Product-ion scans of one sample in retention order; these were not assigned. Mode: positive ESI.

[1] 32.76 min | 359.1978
mz,intensity
119.1259,5
144.0808,10
151.8441,7
159.8223,6
180.0811,13
286.1809,41
324.1599,24
342.1697,100

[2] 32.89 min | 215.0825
mz,intensity
53.9158,4
95.0864,33
105.0340,9
121.0709,4
123.0807,20
141.0911,45
151.0755,33
162.9887,5
169.0862,100
169.1226,32
205.0615,7

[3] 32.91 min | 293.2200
mz,intensity
72.9587,5
78.0723,4
101.0601,32
163.1123,6
183.0153,5
199.1478,8
226.9870,4
231.1750,10
233.1901,8
248.2011,5
259.1696,55
276.1962,100
288.8816,5

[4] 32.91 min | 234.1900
mz,intensity
58.0280,15
201.8966,17
201.9279,100
210.9329,34
210.9514,36
213.2238,21
216.0858,23

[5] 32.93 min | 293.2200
mz,intensity
101.0606,28
119.0865,4
133.9858,4
163.1120,9
187.8137,4
199.1487,6
203.0695,4
231.1745,14
233.1895,6
241.1589,5
248.2027,6
259.1693,71
276.1958,100
276.2230,6

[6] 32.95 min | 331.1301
mz,intensity
210.0911,12
224.1069,3
227.1182,25
252.1027,6
253.0971,9
269.1285,55
270.1124,8
271.1078,100
272.1152,11
285.1227,3
287.1388,17

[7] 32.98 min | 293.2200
mz,intensity
99.0936,3
101.0603,20
115.1144,3
141.0477,3
163.1123,15
189.0921,3
199.1494,12
231.1758,12
233.1911,11
248.2029,10
258.1855,4
259.1693,78
259.1952,3
276.1959,100

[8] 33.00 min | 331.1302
mz,intensity
171.1985,2
210.0912,11
224.1083,3
227.1182,25
253.0981,12
269.1285,49
269.1541,4
270.1126,9
271.1079,100
272.1159,8
285.0751,3
287.1390,18

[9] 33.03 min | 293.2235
mz,intensity
101.0606,16
157.1016,2
163.1124,9
189.1646,3
199.1490,10
213.1638,4
231.1747,14
233.1909,11
241.1605,3
248.2019,4
258.1859,3
259.1694,61
276.1959,100
277.1807,3

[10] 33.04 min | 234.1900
mz,intensity
73.0295,27
110.1112,21
189.9998,22
201.9287,100

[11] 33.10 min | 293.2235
mz,intensity
101.0603,16
145.1007,3
163.1120,12
199.1483,8
203.1792,3
213.1646,4
231.1745,16
233.1904,14
248.2002,4
258.1869,3
259.1694,65
276.1958,100
277.1791,3
293.2235,4

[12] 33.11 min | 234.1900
mz,intensity
73.0296,46
73.0439,43
79.0446,43
88.0222,42
188.0918,59
192.9225,44
201.9286,100
210.9513,62

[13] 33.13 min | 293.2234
mz,intensity
101.0602,19
163.1118,11
175.1114,2
177.1277,2
189.0918,3
199.1486,10
213.1652,5
231.1747,15
233.1907,13
241.1583,3
248.2012,7
259.1694,56
276.1958,100
293.2224,3

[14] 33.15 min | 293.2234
mz,intensity
101.0604,16
163.1121,11
189.1639,3
199.1486,7
203.1804,3
213.1641,3
231.1742,15
233.1895,12
241.1574,3
248.2012,8
258.1873,3
259.1694,62
276.1958,100
293.2241,4

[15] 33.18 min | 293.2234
mz,intensity
101.0605,12
163.1118,11
189.0920,4
199.1482,7
213.1642,3
231.1745,14
233.1906,11
241.1578,3
248.2009,8
258.1854,3
259.1693,62
276.1957,100
277.1789,3
293.2227,2

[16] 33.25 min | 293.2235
mz,intensity
101.0604,19
145.1018,3
163.1122,10
189.0919,3
189.1649,4
199.1487,8
213.1636,3
231.1743,13
233.1906,10
241.1597,3
248.2010,7
258.1852,6
259.1694,57
276.1958,100

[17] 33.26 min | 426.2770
mz,intensity
53.8937,4
175.0867,67
177.0659,27
213.8705,5
234.1862,22
248.2018,22
349.2521,6
380.2699,100
381.2542,31
394.2532,5
408.2653,65
409.2481,68
426.2787,7

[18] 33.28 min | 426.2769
mz,intensity
175.0867,87
177.0663,36
234.1858,23
248.2011,23
250.2155,7
349.2526,7
366.2515,6
380.2695,100
381.2538,39
391.2370,11
394.2482,7
408.2647,63
409.2484,75
426.2802,9

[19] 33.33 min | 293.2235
mz,intensity
101.0603,23
145.1019,3
163.1121,11
189.0915,3
199.1486,7
203.1791,3
231.1743,17
233.1904,10
241.1597,4
248.2008,3
258.1855,3
259.1697,58
276.1959,100
293.2223,3

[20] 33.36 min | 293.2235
mz,intensity
101.0604,27
163.1115,11
189.0914,2
189.1647,3
199.1490,7
213.1648,3
231.1747,16
233.1900,13
241.1579,2
248.2018,7
259.1694,57
276.1958,100
277.1794,2
293.2219,3

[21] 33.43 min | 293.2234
mz,intensity
101.0604,33
163.1119,11
189.1639,4
199.1476,12
203.1799,4
213.1638,3
231.1749,14
233.1904,12
241.1590,3
248.2001,4
258.1859,7
259.1693,60
276.1959,100
293.2201,3

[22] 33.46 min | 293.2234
mz,intensity
101.0603,31
145.1013,4
161.0966,2
163.1115,12
177.1273,2
199.1487,10
213.1634,3
231.1746,13
233.1902,14
241.1588,3
248.2012,7
259.1691,58
276.1959,100
293.2213,3

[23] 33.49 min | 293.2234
mz,intensity
101.0603,33
133.1019,2
163.1122,8
189.1642,3
199.1485,8
203.1801,3
213.1640,3
231.1746,10
233.1896,15
248.2013,8
258.1855,3
259.1692,67
276.1960,100
293.2240,2

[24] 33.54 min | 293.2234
mz,intensity
101.0603,34
133.1026,3
163.1122,11
170.0199,2
189.0933,3
199.1486,5
231.1760,12
233.1910,4
248.2014,5
258.1871,2
259.1691,54
259.1922,3
276.1957,100
293.2225,4

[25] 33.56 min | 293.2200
mz,intensity
50.9930,2
59.0502,3
101.0603,46
163.1116,13
199.1480,6
231.1751,15
233.1919,7
259.1693,66
276.1955,100

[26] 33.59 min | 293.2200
mz,intensity
59.0504,4
101.0603,42
145.8749,4
177.8935,4
189.0915,5
199.1487,4
231.1745,9
233.1898,13
248.2024,4
251.8061,4
259.1692,63
276.1960,100
276.2258,4
293.2215,5

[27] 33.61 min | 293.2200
mz,intensity
101.0602,48
152.9137,5
163.1117,5
189.1650,7
231.1753,9
233.1904,9
241.1592,7
259.1704,69
276.1953,100

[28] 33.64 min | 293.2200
mz,intensity
53.0554,6
86.9107,5
101.0604,50
147.0687,6
163.1135,6
175.2227,6
231.1747,7
259.1693,66
276.1960,100

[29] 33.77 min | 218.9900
mz,intensity
124.9629,6
141.9594,6
154.9426,26
172.9528,100
190.9639,55

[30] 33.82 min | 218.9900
mz,intensity
82.9929,5
154.9420,31
172.9526,100
190.9638,53

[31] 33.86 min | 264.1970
mz,intensity
53.0253,4
61.0383,3
77.0967,4
79.9471,4
84.9607,5
93.1305,5
134.0603,24
148.0759,9
245.2056,5
246.1856,61
256.8199,5
264.1950,100

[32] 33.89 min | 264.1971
mz,intensity
72.0978,3
134.0602,28
148.0759,11
179.9804,3
246.1853,56
264.1956,100

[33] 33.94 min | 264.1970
mz,intensity
62.0514,1
74.0227,2
134.0602,23
148.0758,11
189.1144,2
246.1854,58
264.1957,100

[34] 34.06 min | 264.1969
mz,intensity
132.1626,1
134.0602,24
148.0758,11
189.1152,2
234.0040,1
242.7546,1
246.1852,57
264.1958,100

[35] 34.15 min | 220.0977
mz,intensity
56.9859,5
74.0921,4
117.9025,5
141.1770,5
170.9143,5
178.0501,42
190.0593,5
196.0605,100
220.0966,65

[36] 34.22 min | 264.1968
mz,intensity
134.0600,25
148.0758,13
156.1456,1
189.1147,2
246.1852,56
264.1957,100

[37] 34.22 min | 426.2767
mz,intensity
76.8947,5
175.0866,67
177.0664,23
213.8455,7
234.1858,24
248.2006,11
365.2568,6
366.2517,5
380.2687,100
381.2523,23
391.2411,8
394.2468,7
408.2653,69
409.2492,58

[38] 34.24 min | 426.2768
mz,intensity
161.0701,4
175.0867,80
177.0661,40
206.1915,4
234.1857,18
248.2009,22
276.1664,4
380.2695,100
381.2530,25
391.2362,7
394.2502,8
408.2651,74
409.2489,75
426.2815,6

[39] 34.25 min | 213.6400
mz,intensity
55.0553,4
57.0710,18
69.0709,5
109.0526,42
110.0607,4
122.0604,10
135.0443,29
163.0501,6
164.0586,6
175.0865,5
178.0739,72
178.1231,6
179.0817,100
192.1390,12

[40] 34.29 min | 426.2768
mz,intensity
175.0868,84
177.0660,34
234.1854,24
248.2004,23
250.2171,5
349.2520,11
377.2218,4
380.2694,100
381.2536,28
391.2385,11
394.2496,12
408.2656,74
409.2488,79
426.2826,17

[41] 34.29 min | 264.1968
mz,intensity
66.9738,1
96.9004,1
99.1122,1
134.0603,27
148.0039,1
148.0758,13
189.1148,2
240.9092,2
246.1854,57
264.1958,100

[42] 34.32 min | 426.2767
mz,intensity
175.0868,85
177.0658,38
234.1855,27
248.2010,23
250.2166,9
349.2529,11
366.2534,9
380.2694,100
381.2528,32
391.2372,6
394.2487,14
408.2655,76
409.2488,98
426.2751,15

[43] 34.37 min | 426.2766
mz,intensity
175.0867,70
177.0658,30
234.1855,23
248.2009,21
316.2277,9
349.2524,10
366.2544,7
380.2697,100
381.2527,26
391.2385,4
394.2494,10
408.2655,71
409.2488,74
426.2748,12

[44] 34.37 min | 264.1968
mz,intensity
134.0602,26
148.0756,9
189.1145,3
222.0238,1
246.1854,55
259.2173,1
264.1957,100

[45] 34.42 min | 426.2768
mz,intensity
175.0868,75
177.0658,36
234.1858,21
248.2008,22
250.2167,9
349.2502,9
366.2557,9
380.2698,100
381.2534,27
391.2361,5
394.2489,14
408.2652,65
409.2490,90
426.2750,13

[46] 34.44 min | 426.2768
mz,intensity
175.0868,74
177.0658,34
234.1851,21
248.2013,20
250.2173,6
349.2514,8
366.2534,8
380.2694,100
381.2536,27
391.2386,9
394.2492,10
408.2646,76
409.2490,88
426.2814,13

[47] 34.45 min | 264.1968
mz,intensity
97.0005,1
134.0603,30
135.8322,1
148.0757,12
173.9089,1
184.0312,1
189.1154,2
246.1852,63
264.1958,100

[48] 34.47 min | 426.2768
mz,intensity
161.0709,4
175.0866,84
177.0656,30
234.1851,25
248.2007,24
250.2160,8
349.2508,8
380.2697,100
381.2534,30
391.2378,7
394.2487,17
408.2652,88
409.2489,92
426.2802,19

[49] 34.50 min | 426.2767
mz,intensity
161.0706,5
175.0868,79
177.0658,31
234.1853,26
248.2007,26
250.2163,10
349.2520,4
366.2541,8
380.2695,100
381.2540,28
391.2368,9
394.2494,9
408.2650,71
409.2486,81

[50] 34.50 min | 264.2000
mz,intensity
63.0196,3
84.9604,3
134.0603,42
148.0753,14
189.1144,5
240.9122,4
246.1852,100

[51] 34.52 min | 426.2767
mz,intensity
161.0712,7
175.0867,80
177.0659,32
234.1851,26
248.2011,22
250.2169,9
349.2520,8
366.2537,8
380.2694,100
381.2539,28
394.2482,10
408.2654,75
409.2486,82
426.2752,11

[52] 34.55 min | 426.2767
mz,intensity
175.0866,79
177.0659,31
234.1855,21
248.2014,20
250.2165,7
349.2498,8
366.2547,7
380.2696,100
381.2534,28
391.2377,10
394.2498,10
408.2655,64
409.2488,79
426.2822,14

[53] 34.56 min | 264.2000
mz,intensity
134.0609,31
148.0760,10
170.8334,6
240.9113,7
246.1853,100

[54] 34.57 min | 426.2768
mz,intensity
175.0867,72
177.0658,34
234.1855,21
248.2014,22
250.2170,8
349.2520,11
366.2555,7
380.2696,100
381.2541,30
391.2383,9
394.2483,11
408.2651,77
409.2485,82
426.2825,14

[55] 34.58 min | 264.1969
mz,intensity
53.9304,5
134.0609,28
136.1375,5
148.0761,7
240.9111,6
246.1862,51
264.1957,100

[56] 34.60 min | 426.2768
mz,intensity
161.0718,4
175.0867,74
177.0662,34
234.1852,25
248.2010,23
250.2161,4
349.2516,8
380.2698,100
381.2536,28
391.2385,4
394.2487,11
408.2649,63
409.2489,78
426.2746,13

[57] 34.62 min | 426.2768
mz,intensity
175.0868,77
177.0657,31
234.1852,23
248.2009,20
250.2172,6
349.2523,7
366.2528,7
380.2693,100
381.2545,27
391.2392,10
394.2485,9
408.2652,60
409.2485,79
426.2808,12

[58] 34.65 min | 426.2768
mz,intensity
175.0868,81
177.0660,37
234.1856,23
248.2007,21
250.2181,8
348.2437,7
349.2518,8
380.2698,100
381.2531,30
391.2377,8
394.2484,11
408.2650,74
409.2492,91
426.2814,13

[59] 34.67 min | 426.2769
mz,intensity
161.0716,9
175.0868,85
177.0662,29
234.1852,18
248.2011,23
250.2167,6
366.2532,8
380.2696,100
381.2534,25
391.2383,8
394.2485,9
408.2652,58
409.2495,69
426.2821,15

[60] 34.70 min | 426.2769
mz,intensity
175.0870,93
177.0661,32
234.1859,30
248.2010,22
250.2164,9
349.2522,9
366.2542,9
380.2694,100
381.2526,33
391.2382,13
394.2475,13
408.2646,80
409.2487,89
426.2787,17

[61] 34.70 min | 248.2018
mz,intensity
68.0190,2
110.0610,13
150.0917,4
164.1075,10
215.2476,2
220.2071,9
248.2008,100

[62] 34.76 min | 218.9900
mz,intensity
80.0903,5
102.8998,5
136.9315,8
154.9422,26
172.9531,100
177.9712,7
190.9639,60
195.9692,8

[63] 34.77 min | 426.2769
mz,intensity
175.0866,90
177.0658,39
234.1857,22
248.2019,17
250.2175,9
349.2518,12
366.2556,4
380.2695,100
381.2529,29
391.2361,9
394.2469,11
408.2651,72
409.2488,87
426.2754,13

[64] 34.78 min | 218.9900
mz,intensity
76.0290,5
88.9109,6
101.9856,5
154.9422,30
172.9526,100
190.9641,43

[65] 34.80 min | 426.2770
mz,intensity
175.0869,71
177.0657,30
234.1860,24
248.2016,16
250.2173,8
349.2529,4
366.2559,4
380.2699,100
381.2539,25
391.2366,5
394.2492,5
408.2645,57
409.2489,78
426.2822,16

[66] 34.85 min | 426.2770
mz,intensity
175.0867,84
177.0658,42
234.1857,30
248.2001,27
250.2169,13
349.2517,11
366.2529,7
380.2693,96
381.2532,35
391.2369,6
394.2469,15
408.2655,81
409.2486,100
426.2781,13

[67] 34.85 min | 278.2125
mz,intensity
161.1222,3
169.9343,5
183.9122,4
213.9227,66
231.9342,13
234.1680,4
260.2003,32
278.2113,100

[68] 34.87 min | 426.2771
mz,intensity
175.0867,84
177.0663,34
234.1850,26
248.2014,22
250.2173,5
265.8742,4
349.2535,4
380.2699,100
381.2544,32
391.2397,4
394.2487,14
408.2656,63
409.2484,69
426.2777,14

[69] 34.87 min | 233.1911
mz,intensity
67.0552,28
81.0708,29
93.0708,10
95.0863,28
107.0861,10
109.1019,31
121.1017,32
133.1012,26
135.1172,23
147.1168,21
159.1172,10
163.1118,11
215.1800,29
233.1898,100

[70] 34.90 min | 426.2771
mz,intensity
175.0867,87
177.0659,36
186.1438,4
234.1854,24
248.2031,25
316.2276,5
349.2532,4
380.2693,100
381.2535,26
391.2346,5
394.2501,14
408.2655,76
409.2495,86
426.2801,7

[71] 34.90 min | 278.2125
mz,intensity
73.0471,3
164.9301,3
169.9331,3
212.9775,3
213.9227,46
231.9341,10
258.1865,3
260.2012,46
278.2112,100

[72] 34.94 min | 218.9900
mz,intensity
100.8948,5
120.9939,5
123.1061,5
136.9306,5
154.9424,20
172.9527,100
190.9639,46

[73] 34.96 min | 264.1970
mz,intensity
68.0689,5
82.9920,4
121.8446,5
134.0603,22
240.9113,8
246.1855,50
264.1958,100

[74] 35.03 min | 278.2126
mz,intensity
50.0541,2
84.0670,2
183.9129,2
190.1228,3
203.1302,2
213.9230,38
231.9328,9
242.8628,2
260.2009,36
278.2113,100

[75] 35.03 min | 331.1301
mz,intensity
53.0439,3
86.9900,3
227.1183,34
253.0967,4
269.1284,56
271.1079,100
287.1390,38

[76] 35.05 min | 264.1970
mz,intensity
127.1528,2
134.0601,28
148.0759,9
159.0685,2
246.1855,62
264.1958,100

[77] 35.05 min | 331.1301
mz,intensity
72.0102,2
73.9540,3
76.8895,2
80.0331,3
152.8076,2
227.1178,42
253.0979,6
269.1282,56
271.1078,100
285.1230,5
287.1387,32

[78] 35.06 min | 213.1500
mz,intensity
88.0765,11
105.0348,7
135.0445,100

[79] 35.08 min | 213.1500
mz,intensity
88.0766,6
105.0345,4
135.0443,62
213.1461,100

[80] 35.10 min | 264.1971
mz,intensity
84.9603,1
100.1031,1
134.0601,28
140.0453,2
148.0756,13
246.1853,59
264.1958,100

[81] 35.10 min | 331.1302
mz,intensity
210.0909,2
227.1178,48
227.1383,2
241.1350,3
253.0981,8
269.1286,58
271.1077,100
285.1217,6
287.1392,33

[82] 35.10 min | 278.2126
mz,intensity
113.1045,2
169.9328,3
213.9225,40
231.9332,7
260.2014,34
278.2114,100

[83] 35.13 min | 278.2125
mz,intensity
50.9826,1
66.9236,2
175.0743,2
201.9214,2
213.9230,30
231.9332,4
258.1848,3
260.2011,35
278.2114,100

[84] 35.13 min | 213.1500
mz,intensity
56.0050,2
88.0768,5
89.8913,3
105.0344,3
135.0443,47
180.8522,3
213.1460,100

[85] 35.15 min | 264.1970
mz,intensity
134.0601,28
148.0755,14
167.8520,1
189.1152,3
246.1852,56
264.1958,100

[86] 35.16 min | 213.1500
mz,intensity
62.0896,7
68.0279,8
88.0766,19
115.0181,8
135.0439,100

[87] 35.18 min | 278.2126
mz,intensity
54.0106,1
72.9559,2
155.8872,2
167.8574,2
169.9329,3
213.9229,35
231.9335,10
248.2216,2
260.2009,36
278.2115,100

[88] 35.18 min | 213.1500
mz,intensity
88.0766,12
96.0930,7
135.0444,100
162.8435,7

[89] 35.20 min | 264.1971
mz,intensity
107.1449,1
134.0602,27
148.0755,12
149.1207,1
171.0581,1
189.1155,4
246.1852,55
264.1957,100

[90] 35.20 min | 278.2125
mz,intensity
85.8885,2
169.9326,3
183.9122,2
197.1968,2
213.9228,32
231.9334,11
245.0432,2
260.2007,36
278.2113,100

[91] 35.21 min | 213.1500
mz,intensity
88.0768,5
135.0443,27
178.0364,3
213.1461,100

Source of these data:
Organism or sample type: Streptomyces coelicolor
Acquired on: Diones UltiMate 3000
Preparation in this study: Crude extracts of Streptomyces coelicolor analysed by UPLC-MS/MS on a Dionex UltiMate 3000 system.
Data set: Streptomyces data August 2019
MassIVE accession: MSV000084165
